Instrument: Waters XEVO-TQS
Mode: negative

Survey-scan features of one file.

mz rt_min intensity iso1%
87.189 17.85 6.8e6 -
197.821 17.85 5.8e6 -
76.817 17.89 4.6e7 -
76.689 17.89 4.4e7 -
76.561 17.89 3.5e7 -
196.860 17.89 2.9e7 -
197.180 17.89 2.9e7 -
94.616 17.89 2.8e7 -
196.732 17.89 2.7e7 -
76.497 17.89 2.5e7 -
172.660 17.89 2.2e7 -
118.817 17.89 2.1e7 -
119.201 17.89 2.0e7 -
197.308 17.89 1.9e7 -
119.265 17.89 1.7e7 -
94.488 17.89 1.6e7 -
220.996 17.89 1.5e7 -
154.606 17.89 1.3e7 -
220.548 17.89 8.1e6 -
198.013 17.89 6.3e6 -
242.314 17.89 6.0e6 -
196.924 17.94 3.4e7 -
118.881 17.94 2.2e7 -
196.604 17.94 2.0e7 -
154.734 17.94 1.6e7 -
220.676 17.94 1.0e7 -
172.404 17.94 7.8e6 -
242.058 17.94 7.0e6 -
238.793 17.94 6.8e6 -
137.832 17.94 6.2e6 -
198.909 17.94 6.1e6 -
198.141 17.94 5.7e6 -
77.137 17.98 3.8e7 -
119.137 17.98 1.9e7 -
242.186 17.98 6.5e6 -
197.116 18.02 3.3e7 -
196.668 18.02 2.6e7 -
172.724 18.02 2.2e7 -
154.926 18.02 2.0e7 -
154.862 18.02 1.9e7 -
